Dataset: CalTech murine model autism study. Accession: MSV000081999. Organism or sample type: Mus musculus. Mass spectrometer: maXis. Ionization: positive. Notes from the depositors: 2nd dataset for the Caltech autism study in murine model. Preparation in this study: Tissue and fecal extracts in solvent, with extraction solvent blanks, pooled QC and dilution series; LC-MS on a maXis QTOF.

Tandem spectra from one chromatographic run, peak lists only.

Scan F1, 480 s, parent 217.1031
mass_to_charge <- c(133.9308, 141.0025, 157.0045, 157.9715, 158.0166, 163.1112, 169.9424, 176.9988, 178.0177, 191.9687, 194.1862, 195.0139, 217.1048)
abundance <- c(11, 11, 6, 7, 8, 7, 7, 4, 7, 5, 8, 8, 100)

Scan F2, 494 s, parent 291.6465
mass_to_charge <- c(86.0954, 88.0372, 104.1039, 106.0474, 112.9921, 118.9191, 124.9973, 131.0047, 135.9236, 136.9295, 162.9456, 166.0627, 167.0466, 180.9573, 184.0728, 192.9545, 210.9651, 240.0981)
abundance <- c(37, 60, 43, 30, 22, 46, 33, 28, 33, 80, 40, 60, 22, 37, 100, 53, 31, 27)

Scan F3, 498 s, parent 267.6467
mass_to_charge <- c(86.0942, 98.9855, 104.1079, 112.9903, 118.9182, 125.0004, 136.9286, 149.0342, 154.9462, 162.9438, 162.9840, 166.0634, 180.9564, 181.0275, 184.0733, 201.0707, 220.9098, 240.0986)
abundance <- c(27, 15, 18, 24, 16, 18, 16, 11, 20, 23, 14, 12, 22, 16, 34, 11, 11, 100)

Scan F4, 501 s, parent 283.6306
mass_to_charge <- c(118.9200, 129.0522, 136.9304, 154.9392, 172.9516, 175.9471, 178.9170, 179.9633, 184.0770, 190.8700, 192.9601, 210.9667, 242.9734, 244.9635, 266.2862, 276.1061, 278.0154, 279.8088)
abundance <- c(22, 8, 100, 47, 25, 7, 9, 9, 7, 7, 10, 26, 8, 10, 7, 8, 8, 10)

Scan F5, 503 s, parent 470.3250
mass_to_charge <- c(79.0531, 81.0684, 85.0278, 86.0297, 91.0537, 93.0684, 95.0839, 107.0843, 117.0686, 129.0667, 131.0851, 133.0996, 144.0982, 145.0485, 157.0996, 183.0629, 468.3670, 470.3257)
abundance <- c(2, 3, 23, 2, 4, 3, 2, 2, 2, 2, 2, 3, 5, 3, 2, 2, 80, 100)

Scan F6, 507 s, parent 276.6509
mass_to_charge <- c(86.0962, 123.1125, 166.9963, 169.0764, 169.9176, 181.9988, 184.0691, 185.0741, 191.0024, 198.0922, 235.1614, 245.9497, 256.0317, 257.0109, 258.0202, 267.8694, 269.0125, 269.9750)
abundance <- c(70, 98, 58, 70, 55, 60, 67, 85, 55, 58, 55, 62, 65, 65, 100, 92, 65, 55)

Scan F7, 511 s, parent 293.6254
mass_to_charge <- c(81.0689, 88.0395, 106.0523, 109.0999, 118.9190, 124.1222, 136.9316, 140.9795, 154.9408, 168.9988, 184.0705, 192.9596, 210.9658, 228.9819, 240.0988, 245.9395, 263.9879, 273.9718)
abundance <- c(31, 75, 33, 40, 30, 27, 52, 22, 100, 25, 50, 37, 65, 21, 37, 25, 30, 28)

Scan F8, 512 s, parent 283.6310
mass_to_charge <- c(118.9205, 136.9304, 136.9570, 148.0378, 152.0579, 154.9428, 156.9478, 163.0469, 170.0201, 192.9569, 193.9587, 206.0376, 210.9673, 214.9705, 228.9799, 240.0989, 243.8903, 274.1150)
abundance <- c(37, 100, 17, 14, 17, 35, 19, 12, 15, 13, 19, 13, 26, 14, 16, 15, 14, 14)

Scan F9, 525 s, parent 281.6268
mass_to_charge <- c(118.9172, 136.9286, 146.9724, 151.1500, 154.9441, 156.8874, 158.0880, 160.9656, 162.9395, 164.0114, 172.9521, 174.9456, 184.0805, 192.9363, 192.9576, 210.9675, 226.0295, 260.1546)
abundance <- c(48, 100, 31, 36, 42, 89, 30, 26, 34, 24, 24, 37, 30, 37, 27, 66, 25, 74)

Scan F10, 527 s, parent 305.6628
mass_to_charge <- c(104.1037, 105.1099, 112.9919, 125.0013, 131.0011, 136.9301, 143.0009, 162.9437, 180.9520, 184.0747, 192.9610, 214.0873, 240.0987, 246.9894, 257.0113, 266.0625, 267.0950, 296.0544)
abundance <- c(29, 21, 42, 26, 29, 22, 18, 17, 15, 100, 14, 14, 31, 13, 17, 13, 18, 23)

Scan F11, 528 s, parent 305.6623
mass_to_charge <- c(95.0850, 107.0819, 112.0147, 136.9318, 139.0188, 154.9411, 162.9456, 184.0682, 192.9582, 193.0069, 200.8566, 203.1810, 228.9787, 269.1317, 284.1595, 287.2041, 293.8461, 297.1577)
abundance <- c(37, 58, 49, 94, 34, 36, 88, 92, 100, 32, 33, 33, 34, 31, 36, 32, 38, 64)

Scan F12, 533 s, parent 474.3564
mass_to_charge <- c(85.0255, 113.0613, 144.1000, 163.1462, 184.0751, 187.1458, 431.1195, 435.2434, 443.1518, 456.6763, 471.3766, 472.1770, 472.2006, 472.2357, 472.3223, 472.3495, 472.3985, 474.3561)
abundance <- c(16, 7, 7, 6, 11, 7, 6, 6, 8, 7, 7, 6, 6, 6, 6, 16, 9, 100)

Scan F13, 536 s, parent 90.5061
mass_to_charge <- c(77.9967, 78.9885, 79.0153, 83.9986, 87.0040, 88.0032)
abundance <- c(33, 9, 12, 25, 100, 43)

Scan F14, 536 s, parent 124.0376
mass_to_charge <- c(74.9360, 80.0477, 93.0669, 96.0407, 99.9466, 107.0285, 115.9601, 116.9678, 124.0381)
abundance <- c(2, 2, 2, 2, 2, 1, 3, 1, 100)

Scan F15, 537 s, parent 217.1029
mass_to_charge <- c(91.0542, 115.9531, 128.9801, 130.9668, 135.9214, 149.0097, 149.0517, 151.9322, 156.8906, 172.9729, 174.9547, 188.9870, 191.8619, 198.8677)
abundance <- c(43, 33, 29, 53, 27, 53, 47, 31, 33, 35, 100, 45, 22, 55)

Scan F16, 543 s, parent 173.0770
mass_to_charge <- c(113.9450, 124.9535, 130.9653, 133.9331, 142.9534, 145.0766, 148.9158, 149.9417, 149.9782, 161.0783, 163.9742, 173.0773)
abundance <- c(5, 7, 5, 9, 8, 5, 7, 6, 9, 11, 11, 100)

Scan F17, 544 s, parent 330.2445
mass_to_charge <- c(76.0224, 83.0898, 87.0245, 95.0876, 118.9209, 124.9972, 174.9926, 180.9585, 184.0705, 226.2513, 240.0994, 256.0237, 274.0338, 284.2401, 307.6647, 312.0179, 313.2155, 330.2461)
abundance <- c(4, 5, 4, 5, 6, 12, 6, 6, 6, 24, 29, 7, 6, 13, 9, 5, 6, 100)

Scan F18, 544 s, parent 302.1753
mass_to_charge <- c(86.0985, 118.9171, 124.9985, 148.0584, 181.0238, 184.0729, 227.1458, 240.1010, 241.1019, 281.7707, 282.1649, 282.2227, 283.1750, 287.1136, 291.1328, 291.1686, 297.6737, 300.1667)
abundance <- c(12, 14, 50, 12, 18, 100, 13, 66, 28, 18, 57, 14, 19, 16, 19, 43, 12, 15)

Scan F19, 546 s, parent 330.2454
mass_to_charge <- c(87.0269, 121.0126, 130.0236, 155.0011, 184.0723, 188.0347, 209.9277, 210.0881, 226.2538, 227.2516, 228.9824, 240.0983, 267.2689, 284.2421, 292.1839, 307.0895, 321.1524, 330.2456)
abundance <- c(7, 7, 7, 6, 14, 6, 7, 11, 29, 8, 7, 15, 10, 12, 6, 6, 8, 100)

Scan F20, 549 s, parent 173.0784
mass_to_charge <- c(91.0562, 113.9581, 125.9566, 130.0558, 131.0817, 131.9286, 140.8931, 149.9416, 149.9657, 150.9709, 151.9336, 156.9752, 173.0774)
abundance <- c(9, 15, 7, 10, 7, 7, 8, 10, 7, 5, 7, 6, 100)

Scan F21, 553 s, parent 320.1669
mass_to_charge <- c(125.0023, 162.9529, 173.1371, 182.0342, 184.0724, 185.1045, 201.1882, 219.0440, 228.9733, 240.1042, 241.9898, 258.0185, 282.1330, 282.1634, 291.1755, 294.8879, 312.0105, 314.0334)
abundance <- c(65, 23, 18, 18, 57, 18, 26, 19, 19, 52, 19, 27, 18, 100, 89, 21, 23, 22)

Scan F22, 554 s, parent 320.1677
mass_to_charge <- c(88.0390, 104.1087, 112.9902, 118.9191, 179.0118, 179.1107, 184.0719, 192.9668, 195.0286, 265.1447, 274.2018, 291.1731, 299.6749, 300.1743, 309.1629, 309.6632, 318.3085, 320.1644)
abundance <- c(27, 36, 29, 25, 23, 29, 100, 27, 30, 28, 29, 95, 79, 46, 45, 35, 24, 39)

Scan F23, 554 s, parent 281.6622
mass_to_charge <- c(104.1056, 112.0150, 112.9916, 118.9196, 136.9293, 162.9444, 166.0610, 167.0443, 171.9447, 172.9565, 177.9944, 180.9532, 184.0746, 192.9573, 210.9692, 222.0638, 254.9934, 273.1562)
abundance <- c(50, 15, 15, 22, 25, 50, 16, 28, 14, 14, 12, 14, 100, 14, 12, 12, 15, 15)

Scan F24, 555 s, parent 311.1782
mass_to_charge <- c(83.0889, 95.0885, 123.1166, 166.1654, 203.9998, 206.9228, 214.9371, 237.9852, 240.1025, 241.1051, 252.9485, 255.9979, 256.0270, 267.2630, 268.2717, 282.1603, 291.1700, 309.1276)
abundance <- c(61, 38, 37, 42, 48, 49, 46, 40, 40, 88, 41, 84, 95, 57, 40, 51, 100, 75)

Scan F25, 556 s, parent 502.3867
mass_to_charge <- c(81.0683, 85.0263, 86.0982, 97.0991, 133.0858, 179.0043, 208.0396, 287.1189, 348.2166, 378.3092, 412.1612, 419.1176, 450.7429, 481.9795, 485.3390, 486.9105, 500.3015, 502.3902)
abundance <- c(6, 5, 4, 4, 5, 4, 3, 4, 3, 4, 4, 4, 4, 4, 8, 4, 4, 100)

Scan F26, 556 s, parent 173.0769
mass_to_charge <- c(87.0420, 90.9450, 126.8626, 131.9288, 131.9993, 132.9308, 133.9099, 133.9261, 148.0296, 149.9419, 149.9662, 151.9223, 155.9736, 173.0761)
abundance <- c(19, 9, 4, 9, 7, 9, 7, 8, 12, 19, 20, 8, 6, 100)

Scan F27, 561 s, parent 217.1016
mass_to_charge <- c(121.1002, 131.0834, 144.0294, 148.9735, 150.0148, 157.9773, 161.0847, 163.9866, 164.9827, 170.0746, 180.0763, 185.0686, 191.0419, 194.9861, 196.1110, 197.1095, 199.1375, 217.1030)
abundance <- c(7, 6, 6, 6, 7, 9, 8, 6, 16, 6, 7, 6, 6, 8, 9, 8, 6, 100)

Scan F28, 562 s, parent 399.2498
mass_to_charge <- c(85.0267, 129.0525, 184.0720, 198.0802, 250.2126, 295.1513, 303.1764, 370.2407, 371.2539, 372.7420, 379.2480, 380.2682, 381.2500, 381.6786, 388.7621, 397.2477, 397.7498, 399.2494)
abundance <- c(59, 19, 100, 19, 19, 22, 21, 40, 45, 19, 45, 31, 28, 20, 20, 89, 31, 85)

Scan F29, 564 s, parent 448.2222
mass_to_charge <- c(85.0247, 180.0789, 184.0715, 273.1244, 314.1230, 330.1200, 330.1581, 333.1794, 344.1402, 345.1451, 386.1548, 388.1956, 401.1724, 404.1571, 405.1626, 419.1837, 445.7566, 448.2221)
abundance <- c(13, 8, 10, 15, 9, 18, 9, 12, 13, 26, 26, 10, 9, 72, 14, 38, 9, 100)

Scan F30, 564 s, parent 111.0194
mass_to_charge <- c(77.9987, 83.9968, 84.9945, 87.0028, 88.0046, 90.0088, 91.0088, 97.0105, 98.0038, 99.0115, 100.0118, 101.0095, 102.9555, 106.0133, 109.0199, 111.0219)
abundance <- c(17, 20, 10, 28, 86, 19, 17, 41, 27, 50, 100, 33, 14, 35, 22, 10)

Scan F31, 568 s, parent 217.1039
mass_to_charge <- c(133.9290, 136.0823, 137.0281, 140.0349, 157.0074, 157.9546, 158.9355, 164.0775, 174.9545, 192.9771, 203.9353, 215.1544, 217.1043)
abundance <- c(16, 3, 5, 5, 4, 5, 4, 7, 11, 5, 5, 4, 100)

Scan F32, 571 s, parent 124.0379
mass_to_charge <- c(79.0366, 80.0504, 115.9674, 116.9681, 124.0367)
abundance <- c(2, 2, 2, 1, 100)

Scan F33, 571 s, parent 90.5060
mass_to_charge <- c(77.9986, 78.9947, 84.0018, 87.0032, 88.0021)
abundance <- c(22, 12, 20, 100, 5)

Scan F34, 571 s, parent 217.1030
mass_to_charge <- c(80.9472, 133.9290, 133.9681, 151.9418, 156.8812, 170.9792, 171.9982, 173.1033, 174.9544, 178.0967, 183.0214, 192.8677, 192.9081, 194.9860, 199.1236, 203.1463, 210.9207, 217.1024)
abundance <- c(8, 9, 8, 15, 6, 5, 5, 9, 8, 6, 6, 5, 4, 6, 6, 8, 6, 100)

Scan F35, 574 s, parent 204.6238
mass_to_charge <- c(109.0990, 111.1144, 113.9592, 118.0645, 123.1145, 130.9986, 149.0124, 150.0921, 167.0234, 168.0973, 180.9708, 181.0996, 184.0545, 185.1358, 187.9461, 188.9861, 193.1159, 202.1210)
abundance <- c(11, 33, 10, 11, 10, 31, 13, 13, 11, 12, 10, 12, 19, 10, 10, 10, 100, 10)

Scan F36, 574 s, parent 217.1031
mass_to_charge <- c(84.9576, 133.0347, 135.9064, 135.9252, 137.0943, 140.0041, 142.0891, 145.1024, 151.1131, 159.0034, 159.0961, 174.9540, 174.9777, 193.9688, 194.9600, 196.1135, 204.1358, 217.1033)
abundance <- c(7, 7, 6, 7, 10, 9, 6, 10, 7, 9, 10, 13, 6, 5, 6, 10, 8, 100)

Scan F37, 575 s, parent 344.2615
mass_to_charge <- c(81.0680, 95.0830, 97.1072, 146.0380, 184.0701, 202.9612, 240.2706, 241.2667, 257.0194, 264.2639, 277.0935, 287.9852, 298.2470, 301.8607, 308.9174, 327.2278, 342.3907, 344.2628)
abundance <- c(3, 2, 2, 2, 5, 2, 11, 3, 2, 3, 2, 2, 5, 2, 2, 3, 2, 100)

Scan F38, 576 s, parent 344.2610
mass_to_charge <- c(95.0826, 97.0973, 119.0183, 123.1202, 149.8129, 150.9974, 184.0739, 230.9485, 240.2672, 241.2785, 241.9680, 252.9159, 298.2494, 300.9096, 301.1600, 327.2357, 342.2446, 344.2589)
abundance <- c(5, 4, 3, 6, 3, 3, 9, 3, 25, 4, 3, 3, 4, 3, 3, 4, 4, 100)

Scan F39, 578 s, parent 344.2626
mass_to_charge <- c(76.0240, 87.0976, 124.9992, 137.0954, 163.0744, 163.9074, 166.0672, 184.0709, 193.9027, 229.0767, 233.1037, 240.0962, 240.2700, 298.2532, 300.2855, 304.2406, 342.2394, 344.2628)
abundance <- c(9, 10, 10, 10, 10, 10, 12, 31, 9, 10, 11, 9, 22, 10, 10, 13, 11, 100)

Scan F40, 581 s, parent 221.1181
mass_to_charge <- c(80.9472, 82.9444, 93.0681, 98.9728, 123.0432, 130.9979, 134.0045, 138.0623, 139.9988, 146.0843, 147.0615, 170.1099, 184.1055, 184.8931, 188.0982, 199.1022, 211.1174, 221.1196)
abundance <- c(10, 9, 8, 8, 23, 31, 10, 12, 8, 14, 10, 11, 16, 11, 12, 11, 12, 100)

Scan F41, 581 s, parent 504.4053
mass_to_charge <- c(85.0308, 149.1361, 154.9378, 162.9453, 184.0712, 285.1060, 307.1285, 319.1925, 326.9963, 361.2699, 367.1977, 372.7813, 384.7161, 400.2216, 445.3481, 501.2396, 502.4012, 504.4047)
abundance <- c(10, 4, 3, 3, 9, 3, 3, 3, 4, 4, 5, 3, 3, 3, 4, 4, 4, 100)

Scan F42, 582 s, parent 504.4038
mass_to_charge <- c(85.0277, 93.0671, 144.1031, 184.0731, 189.9297, 276.9959, 287.2321, 298.9923, 307.1888, 368.2044, 405.1155, 424.1890, 426.2272, 460.1711, 496.0486, 502.2289, 502.2617, 504.4009)
abundance <- c(5, 5, 7, 24, 5, 6, 6, 7, 10, 7, 5, 10, 6, 9, 7, 5, 11, 100)

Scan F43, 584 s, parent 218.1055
mass_to_charge <- c(119.0826, 129.0440, 142.9966, 146.9661, 149.0065, 153.9929, 157.9958, 163.9800, 169.0125, 174.0193, 178.9896, 182.0818, 185.0171, 189.1083, 189.1636, 209.9991, 214.8266, 218.1042)
abundance <- c(62, 58, 53, 65, 67, 82, 60, 60, 100, 49, 55, 73, 64, 49, 49, 51, 56, 56)

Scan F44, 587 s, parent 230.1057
mass_to_charge <- c(79.0558, 81.0716, 130.9990, 133.9801, 149.0110, 153.0025, 157.0996, 160.1256, 172.0993, 175.9998, 180.0531, 181.1059, 200.1154, 209.1190, 211.0221, 211.1374, 218.1221, 219.1233)
abundance <- c(5, 5, 35, 5, 9, 5, 5, 5, 13, 6, 5, 6, 9, 100, 5, 6, 24, 6)

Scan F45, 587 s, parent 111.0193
mass_to_charge <- c(77.9982, 78.9988, 87.0030, 88.0019, 89.0033, 90.0073, 91.0047, 93.0022, 97.0079, 97.9992, 105.0030, 109.0195)
abundance <- c(31, 45, 100, 75, 20, 19, 40, 20, 50, 32, 23, 56)

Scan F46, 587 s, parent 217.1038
mass_to_charge <- c(79.0541, 83.0828, 84.9578, 107.0832, 109.0686, 109.1012, 137.0360, 140.9859, 146.9749, 157.0135, 162.9968, 164.9832, 166.9965, 189.1079, 192.9926, 203.1813, 215.1096, 217.1044)
abundance <- c(8, 8, 7, 8, 9, 9, 10, 15, 10, 8, 10, 14, 9, 11, 8, 9, 10, 100)

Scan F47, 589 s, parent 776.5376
mass_to_charge <- c(131.0008, 172.1010, 184.0730, 209.1182, 343.1943, 344.2000, 361.2039, 398.2582, 398.7603, 399.2611, 401.2658, 402.2693, 403.2715, 587.3969, 587.8995, 588.4033, 588.9009)
abundance <- c(2, 1, 1, 8, 7, 1, 1, 37, 17, 4, 100, 19, 2, 15, 15, 5, 1)

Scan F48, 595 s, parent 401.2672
mass_to_charge <- c(85.0284, 180.9548, 184.0724, 236.9961, 264.2647, 281.1086, 293.1442, 337.2115, 369.7461, 371.2442, 371.7530, 380.2538, 381.2357, 389.2545, 390.2639, 399.2663, 399.3144, 401.2637)
abundance <- c(19, 20, 40, 16, 29, 19, 16, 17, 23, 37, 21, 30, 20, 23, 33, 17, 62, 100)

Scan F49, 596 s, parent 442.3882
mass_to_charge <- c(85.0264, 86.0327, 237.0916, 241.0860, 266.1174, 281.2814, 304.9186, 307.2919, 325.7992, 326.1490, 358.8951, 359.1871, 383.3161, 384.3385, 384.9388, 403.7976, 425.3480, 442.3907)
abundance <- c(18, 4, 4, 4, 5, 7, 4, 4, 4, 4, 4, 6, 16, 6, 4, 6, 4, 100)

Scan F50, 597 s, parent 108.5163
mass_to_charge <- c(87.0046, 98.0151)
abundance <- c(100, 68)

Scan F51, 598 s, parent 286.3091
mass_to_charge <- c(85.0984, 116.9728, 126.9649, 160.9377, 161.0895, 185.0098, 202.8953, 220.1017, 221.9970, 240.8758, 241.0448, 244.8780, 245.8926, 263.8967, 266.7997, 271.1187, 275.1677, 286.3094)
abundance <- c(10, 16, 7, 13, 7, 11, 9, 8, 8, 9, 15, 10, 7, 11, 7, 13, 9, 100)

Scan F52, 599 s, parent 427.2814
mass_to_charge <- c(85.0259, 86.0294, 157.1034, 162.1252, 169.0123, 184.0754, 222.1147, 258.0360, 262.1590, 314.2047, 331.1030, 332.0312, 336.3375, 365.0528, 376.7537, 425.2600, 425.2898, 427.2810)
abundance <- c(9, 3, 3, 3, 3, 5, 3, 3, 3, 3, 3, 3, 3, 3, 3, 3, 6, 100)

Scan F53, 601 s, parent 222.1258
mass_to_charge <- c(80.9471, 81.0684, 95.0857, 105.0723, 108.0866, 116.9816, 129.0680, 131.0040, 149.0067, 149.1311, 153.0216, 167.0222, 182.9599, 185.1280, 186.9427, 200.9772, 208.9801, 222.1265)
abundance <- c(7, 11, 9, 20, 8, 5, 7, 14, 16, 9, 10, 10, 6, 6, 8, 9, 7, 100)

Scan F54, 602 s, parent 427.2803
mass_to_charge <- c(86.0955, 112.9885, 145.1007, 175.1000, 184.0759, 213.0232, 227.0671, 230.0529, 254.1905, 266.1729, 286.1403, 370.2112, 385.2617, 410.7707, 425.2197, 425.2845, 425.3414, 427.2806)
abundance <- c(7, 8, 10, 8, 8, 7, 7, 6, 10, 8, 7, 7, 7, 6, 9, 9, 7, 100)

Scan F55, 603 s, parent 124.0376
mass_to_charge <- c(79.0272, 80.0428, 80.9480, 90.9546, 113.9574, 115.9651, 124.0378)
abundance <- c(1, 1, 1, 2, 1, 1, 100)

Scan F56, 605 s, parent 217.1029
mass_to_charge <- c(91.0499, 123.0768, 133.9298, 133.9559, 135.9296, 163.9874, 174.9594, 176.1549, 176.9503, 177.0057, 182.0761, 190.0863, 192.9937, 194.1633, 197.1184, 209.9463, 215.1140, 217.1033)
abundance <- c(7, 6, 17, 18, 14, 9, 6, 6, 12, 8, 7, 7, 4, 9, 8, 8, 5, 100)

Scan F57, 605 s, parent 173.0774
mass_to_charge <- c(86.0583, 130.0578, 131.9281, 132.9005, 133.9304, 154.9607, 155.9719, 173.0755)
abundance <- c(9, 12, 16, 5, 29, 9, 8, 100)

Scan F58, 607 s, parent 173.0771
mass_to_charge <- c(84.0767, 108.9098, 126.9597, 130.0614, 132.8750, 134.9975, 136.9602, 149.0012, 149.9522, 155.9764, 159.9550)
abundance <- c(33, 28, 40, 28, 34, 45, 45, 55, 52, 100, 38)

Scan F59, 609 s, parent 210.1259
mass_to_charge <- c(81.0689, 93.0682, 95.0797, 112.9796, 119.0877, 131.0024, 149.0104, 150.0650, 151.0685, 163.1500, 167.0175, 168.0719, 168.9565, 169.0939, 169.9783, 186.9229, 195.1224, 210.1271)
abundance <- c(7, 7, 6, 5, 6, 19, 19, 12, 9, 16, 5, 18, 8, 5, 5, 5, 13, 100)

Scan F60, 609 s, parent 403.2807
mass_to_charge <- c(109.0626, 167.0262, 184.0700, 209.0385, 210.1247, 225.8355, 240.2714, 264.2658, 325.1711, 371.2593, 371.7720, 381.7545, 390.2540, 390.7508, 400.7901, 401.2777, 401.3477, 403.2814)
abundance <- c(3, 3, 20, 4, 4, 4, 7, 5, 3, 6, 6, 5, 5, 6, 6, 11, 4, 100)

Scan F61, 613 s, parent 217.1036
mass_to_charge <- c(94.8965, 133.9278, 133.9638, 145.9783, 151.8471, 151.9360, 197.9145, 217.1034)
abundance <- c(7, 13, 7, 5, 6, 10, 5, 100)

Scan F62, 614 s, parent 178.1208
mass_to_charge <- c(118.9453, 121.0618, 131.0078, 135.0883, 135.9199, 136.0669, 137.9620, 153.9278, 178.1196)
abundance <- c(12, 11, 12, 9, 10, 4, 12, 9, 100)

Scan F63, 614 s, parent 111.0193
mass_to_charge <- c(78.9987, 79.9946, 83.9966, 87.0049, 88.0034, 88.0239, 89.0019, 91.0087, 92.0061, 97.0075, 97.0248, 98.0069, 99.0151, 101.0131, 101.9488, 106.0155, 107.8638, 109.0181)
abundance <- c(41, 15, 10, 10, 100, 11, 12, 10, 8, 49, 26, 29, 10, 10, 7, 43, 6, 26)

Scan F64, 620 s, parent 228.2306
mass_to_charge <- c(115.9626, 119.9776, 137.9590, 148.0819, 158.0141, 166.9762, 208.0750, 212.1157, 228.2344)
abundance <- c(15, 4, 5, 9, 8, 7, 9, 5, 100)

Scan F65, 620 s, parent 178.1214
mass_to_charge <- c(119.0451, 136.0998, 137.0653, 137.9254, 172.9812, 178.1196)
abundance <- c(29, 15, 13, 5, 6, 100)

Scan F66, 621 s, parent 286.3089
mass_to_charge <- c(125.1333, 131.0840, 159.0065, 166.1000, 172.0383, 186.8795, 193.1039, 202.1649, 235.8946, 243.9588, 244.7628, 269.2164, 277.0585, 286.3063)
abundance <- c(12, 7, 9, 10, 8, 9, 7, 9, 7, 7, 11, 7, 11, 100)

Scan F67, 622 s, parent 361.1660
mass_to_charge <- c(82.0930, 154.9703, 154.9916, 166.9932, 167.0099, 168.9988, 177.0239, 179.0113, 189.0114, 210.1294, 211.0210, 223.0302, 229.0319, 237.0449, 263.0513, 359.1764, 359.2285, 361.1641)
abundance <- c(62, 30, 27, 43, 31, 34, 26, 38, 40, 36, 60, 27, 51, 31, 25, 44, 32, 100)

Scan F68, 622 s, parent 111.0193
mass_to_charge <- c(77.9953, 79.0025, 84.9600, 88.0030, 97.0081, 100.0145, 106.0157, 108.0427, 109.0205)
abundance <- c(6, 29, 14, 24, 100, 44, 13, 14, 32)

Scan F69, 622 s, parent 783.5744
mass_to_charge <- c(124.9985, 184.0718, 185.0720, 403.2820, 404.2870, 405.2875, 779.5451, 780.5569, 781.5634, 783.5797)
abundance <- c(3, 51, 2, 100, 24, 2, 1, 9, 3, 2)

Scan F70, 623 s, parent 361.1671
mass_to_charge <- c(131.0003, 142.9989, 154.9945, 164.9962, 174.9915, 181.0354, 184.9853, 189.0092, 200.9993, 211.0262, 213.0159, 223.0272, 229.0382, 263.0673, 266.0837, 296.2426, 359.1645, 361.1656)
abundance <- c(36, 19, 22, 26, 20, 21, 21, 25, 22, 43, 21, 22, 42, 20, 25, 24, 28, 100)

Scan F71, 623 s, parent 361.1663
mass_to_charge <- c(140.9821, 159.0091, 161.9890, 170.9919, 179.0013, 179.0293, 189.0097, 211.0304, 224.0269, 227.0121, 229.0570, 241.0418, 277.0753, 342.2407, 345.2086, 359.1679, 359.2869, 361.1659)
abundance <- c(23, 17, 15, 26, 24, 16, 36, 39, 16, 21, 17, 16, 28, 51, 21, 35, 27, 100)

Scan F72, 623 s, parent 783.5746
mass_to_charge <- c(86.0964, 124.8635, 124.9971, 126.0033, 166.0638, 184.0725, 185.0725, 403.2823, 404.2851, 429.3017, 599.5009, 725.5754, 779.5184, 780.5433, 781.5491, 783.5692)
abundance <- c(1, 1, 5, 2, 2, 100, 5, 11, 2, 1, 1, 1, 1, 6, 4, 2)

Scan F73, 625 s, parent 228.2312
mass_to_charge <- c(80.9479, 84.9557, 90.9722, 113.9659, 115.9656, 135.9631, 140.9961, 147.0962, 147.9229, 148.0865, 151.0371, 158.9820, 164.0559, 168.9802, 194.1212, 204.1569, 226.0418, 228.2303)
abundance <- c(9, 8, 7, 14, 9, 7, 7, 9, 14, 10, 7, 9, 7, 7, 7, 8, 7, 100)

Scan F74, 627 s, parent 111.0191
mass_to_charge <- c(78.9987, 80.0013, 87.0033, 88.0031, 89.0032, 93.0015, 94.9967, 97.0083, 97.9976, 100.0115, 106.0123, 109.0193)
abundance <- c(68, 24, 19, 100, 20, 19, 8, 69, 33, 92, 18, 15)
